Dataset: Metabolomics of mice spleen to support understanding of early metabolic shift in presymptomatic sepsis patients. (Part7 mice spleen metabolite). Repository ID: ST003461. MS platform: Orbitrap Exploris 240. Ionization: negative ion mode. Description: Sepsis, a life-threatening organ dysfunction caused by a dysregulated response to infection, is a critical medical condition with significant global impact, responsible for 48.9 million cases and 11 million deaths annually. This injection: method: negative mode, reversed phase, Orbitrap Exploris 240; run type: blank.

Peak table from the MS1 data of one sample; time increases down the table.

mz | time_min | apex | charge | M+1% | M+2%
83.931 | 10.40 | 4.1e4 | - | - | -
530.792 | 10.40 | 3.8e4 | - | - | -
181.907 | 10.40 | 2.9e4 | - | - | -
305.910 | 10.41 | 3.3e4 | - | - | -
450.842 | 10.41 | 3.1e4 | - | - | -
126.905 | 10.41 | 2.3e4 | - | - | -
348.839 | 10.42 | 3.3e4 | - | - | -
206.979 | 10.42 | 2.7e4 | - | - | -
159.887 | 10.43 | 4.0e4 | - | - | -
582.881 | 10.43 | 3.4e4 | - | - | -
766.695 | 10.43 | 3.3e4 | - | - | -
102.957 | 10.43 | 2.9e4 | - | - | -
538.826 | 10.43 | 2.9e4 | - | - | -
177.952 | 10.43 | 2.7e4 | - | - | -
544.818 | 10.45 | 4.9e4 | - | - | -
259.872 | 10.45 | 4.4e4 | - | - | -
147.939 | 10.45 | 4.0e4 | - | - | -
414.851 | 10.45 | 3.7e4 | - | - | -
330.899 | 10.45 | 3.4e4 | - | - | -
657.717 | 10.45 | 3.2e4 | - | - | -
594.838 | 10.45 | 3.1e4 | - | - | -
494.816 | 10.45 | 3.0e4 | - | - | -
500.784 | 10.45 | 2.8e4 | - | - | -
463.890 | 10.46 | 4.5e4 | - | - | -
251.938 | 10.46 | 4.4e4 | - | - | -
355.849 | 10.46 | 4.4e4 | - | - | -
417.849 | 10.46 | 4.2e4 | - | - | -
260.902 | 10.46 | 3.1e4 | - | - | -
350.857 | 10.46 | 2.8e4 | - | - | -
493.855 | 10.46 | 2.5e4 | - | - | -
617.768 | 10.47 | 4.5e4 | - | - | -
608.736 | 10.47 | 3.3e4 | - | - | -
437.814 | 10.47 | 3.2e4 | - | - | -
611.718 | 10.47 | 3.1e4 | - | - | -
182.902 | 10.48 | 4.0e4 | - | - | -
214.880 | 10.48 | 3.9e4 | - | - | -
507.876 | 10.48 | 3.5e4 | - | - | -
208.977 | 10.48 | 2.6e4 | - | - | -
187.098 | 10.48 | 2.5e4 | - | - | -
308.864 | 10.49 | 4.8e4 | - | - | -
297.925 | 10.49 | 3.6e4 | - | - | -
481.793 | 10.49 | 3.5e4 | - | - | -
327.906 | 10.49 | 3.3e4 | - | - | -
128.871 | 10.49 | 2.6e4 | - | - | -
482.811 | 10.49 | 2.6e4 | - | - | -
102.934 | 10.50 | 6.9e4 | - | - | -
218.952 | 10.50 | 3.6e4 | - | - | -
209.929 | 10.50 | 2.8e4 | - | - | -
561.865 | 10.50 | 2.8e4 | - | - | -
256.921 | 10.51 | 3.7e4 | - | - | -
778.712 | 10.51 | 3.7e4 | - | - | -
228.897 | 10.51 | 3.7e4 | - | - | -
468.817 | 10.51 | 3.5e4 | - | - | -
480.793 | 10.51 | 3.4e4 | - | - | -
204.897 | 10.51 | 3.2e4 | - | - | -
119.033 | 10.51 | 2.9e4 | - | - | -
123.911 | 10.51 | 2.7e4 | - | - | -
263.866 | 10.52 | 4.5e4 | - | - | -
173.876 | 10.52 | 3.6e4 | - | - | -
176.949 | 10.52 | 3.6e4 | - | - | -
330.827 | 10.52 | 3.5e4 | - | - | -
579.813 | 10.52 | 3.5e4 | - | - | -
466.796 | 10.52 | 3.4e4 | - | - | -
157.863 | 10.52 | 3.3e4 | - | - | -
172.894 | 10.53 | 5.3e4 | - | - | -
624.707 | 10.53 | 4.8e4 | - | - | -
192.890 | 10.53 | 3.0e4 | - | - | -
102.934 | 10.54 | 7.8e4 | - | - | -
186.934 | 10.54 | 3.8e4 | - | - | -
363.883 | 10.54 | 3.3e4 | - | - | -
260.902 | 10.54 | 3.1e4 | - | - | -
527.808 | 10.54 | 3.0e4 | - | - | -
690.750 | 10.54 | 2.8e4 | - | - | -
550.799 | 10.54 | 2.8e4 | - | - | -
480.811 | 10.56 | 5.5e4 | - | - | -
573.789 | 10.56 | 4.9e4 | - | - | -
414.851 | 10.56 | 3.9e4 | - | - | -
189.940 | 10.56 | 3.3e4 | - | - | -
464.164 | 10.56 | 3.2e4 | - | - | -
679.705 | 10.56 | 3.2e4 | - | - | -
236.920 | 10.56 | 3.1e4 | - | - | -
191.946 | 10.56 | 2.9e4 | - | - | -
178.961 | 10.57 | 3.7e4 | - | - | -
218.868 | 10.57 | 3.6e4 | - | - | -
744.784 | 10.57 | 3.2e4 | - | - | -
130.984 | 10.57 | 3.1e4 | - | - | -
267.906 | 10.57 | 2.7e4 | - | - | -
214.926 | 10.57 | 2.6e4 | - | - | -
191.932 | 10.58 | 5.4e4 | - | - | -
293.179 | 10.58 | 3.5e4 | - | - | -
305.910 | 10.58 | 2.7e4 | - | - | -
362.941 | 10.59 | 5.1e4 | - | - | -
541.824 | 10.59 | 4.5e4 | - | - | -
407.879 | 10.59 | 3.9e4 | - | - | -
608.736 | 10.59 | 2.9e4 | - | - | -
114.949 | 10.59 | 2.2e4 | - | - | -
474.192 | 10.60 | 4.6e4 | - | - | -
101.981 | 10.60 | 3.8e4 | - | - | -
126.905 | 10.60 | 3.3e4 | - | - | -
553.876 | 10.60 | 3.0e4 | - | - | -
365.884 | 10.61 | 4.1e4 | - | - | -
860.678 | 10.61 | 3.5e4 | - | - | -
500.785 | 10.61 | 3.3e4 | - | - | -
324.846 | 10.61 | 3.2e4 | - | - | -
171.947 | 10.61 | 2.9e4 | - | - | -
525.772 | 10.61 | 2.9e4 | - | - | -
244.884 | 10.61 | 2.6e4 | - | - | -
259.872 | 10.61 | 2.4e4 | - | - | -
89.941 | 10.62 | 4.1e4 | - | - | -
766.695 | 10.62 | 3.6e4 | - | - | -
403.849 | 10.62 | 3.0e4 | - | - | -
186.114 | 10.62 | 3.0e4 | - | - | -
347.841 | 10.62 | 2.8e4 | - | - | -
187.936 | 10.62 | 2.4e4 | - | - | -
102.934 | 10.63 | 7.7e4 | - | - | -
83.931 | 10.63 | 3.8e4 | - | - | -
221.842 | 10.63 | 3.6e4 | - | - | -
290.890 | 10.63 | 3.5e4 | - | - | -
483.792 | 10.63 | 3.3e4 | - | - | -
164.895 | 10.63 | 2.7e4 | - | - | -
248.922 | 10.64 | 3.7e4 | - | - | -
539.826 | 10.64 | 3.1e4 | - | - | -
131.944 | 10.64 | 3.1e4 | - | - | -
394.817 | 10.64 | 3.1e4 | - | - | -
678.797 | 10.64 | 2.8e4 | - | - | -
104.929 | 10.65 | 4.6e4 | - | - | -
155.897 | 10.65 | 4.0e4 | - | - | -
132.923 | 10.67 | 3.7e4 | - | - | -
141.936 | 10.67 | 3.4e4 | - | - | -
404.954 | 10.67 | 3.1e4 | - | - | -
262.858 | 10.67 | 3.1e4 | - | - | -
535.807 | 10.67 | 3.0e4 | - | - | -
261.881 | 10.67 | 2.9e4 | - | - | -
159.008 | 10.68 | 3.3e4 | - | - | -
544.819 | 10.69 | 3.9e4 | - | - | -
402.851 | 10.69 | 3.0e4 | - | - | -
275.879 | 10.69 | 2.9e4 | - | - | -
237.959 | 10.69 | 2.7e4 | - | - | -
238.858 | 10.70 | 3.9e4 | - | - | -
667.704 | 10.70 | 3.1e4 | - | - | -
324.908 | 10.70 | 2.8e4 | - | - | -
299.825 | 10.70 | 2.5e4 | - | - | -
181.977 | 10.70 | 2.4e4 | - | - | -
388.890 | 10.70 | 2.4e4 | - | - | -
308.864 | 10.71 | 4.5e4 | - | - | -
790.695 | 10.71 | 3.7e4 | - | - | -
690.750 | 10.71 | 3.7e4 | - | - | -
173.876 | 10.71 | 3.4e4 | - | - | -
407.879 | 10.71 | 3.3e4 | - | - | -
197.939 | 10.71 | 2.9e4 | - | - | -
556.791 | 10.71 | 2.6e4 | - | - | -
217.872 | 10.71 | 2.3e4 | - | - | -
161.885 | 10.71 | 2.2e4 | - | - | -
184.890 | 10.72 | 3.6e4 | - | - | -
464.803 | 10.72 | 3.6e4 | - | - | -
284.878 | 10.72 | 3.0e4 | - | - | -
367.878 | 10.72 | 2.7e4 | - | - | -
257.920 | 10.73 | 4.2e4 | - | - | -
297.925 | 10.73 | 3.4e4 | - | - | -
517.779 | 10.73 | 3.0e4 | - | - | -
191.932 | 10.74 | 4.9e4 | - | - | -
541.824 | 10.74 | 4.0e4 | - | - | -
100.936 | 10.74 | 2.6e4 | - | - | -
236.920 | 10.75 | 2.8e4 | - | - | -
145.923 | 10.76 | 9.0e4 | - | - | -
241.914 | 10.76 | 5.7e4 | - | - | -
256.867 | 10.76 | 4.6e4 | - | - | -
216.870 | 10.76 | 4.0e4 | - | - | -
83.931 | 10.76 | 3.7e4 | - | - | -
141.936 | 10.76 | 3.4e4 | - | - | -
477.778 | 10.76 | 3.4e4 | - | - | -
561.865 | 10.76 | 3.3e4 | - | - | -
454.135 | 10.76 | 3.2e4 | - | - | -
142.929 | 10.76 | 3.0e4 | - | - | -
186.934 | 10.78 | 4.1e4 | - | - | -
187.097 | 10.78 | 3.2e4 | - | - | -
201.867 | 10.78 | 3.2e4 | - | - | -
535.807 | 10.78 | 3.0e4 | - | - | -
292.883 | 10.78 | 2.9e4 | - | - | -
657.716 | 10.78 | 2.6e4 | - | - | -
174.926 | 10.79 | 4.8e4 | - | - | -
146.884 | 10.79 | 3.5e4 | - | - | -
343.893 | 10.79 | 3.4e4 | - | - | -
450.842 | 10.79 | 3.2e4 | - | - | -
261.881 | 10.79 | 3.0e4 | - | - | -
221.842 | 10.79 | 3.0e4 | - | - | -
203.074 | 10.79 | 3.0e4 | - | - | -
288.936 | 10.80 | 4.7e4 | - | - | -
451.808 | 10.80 | 4.2e4 | - | - | -
321.872 | 10.80 | 3.5e4 | - | - | -
403.850 | 10.80 | 3.4e4 | - | - | -
766.695 | 10.80 | 3.3e4 | - | - | -
262.859 | 10.80 | 3.2e4 | - | - | -
260.902 | 10.80 | 2.7e4 | - | - | -
209.928 | 10.80 | 2.6e4 | - | - | -
523.813 | 10.80 | 2.5e4 | - | - | -
321.211 | 10.81 | 7.2e4 | - | - | -
218.952 | 10.81 | 4.1e4 | - | - | -
372.900 | 10.81 | 3.9e4 | - | - | -
305.910 | 10.81 | 3.0e4 | - | - | -
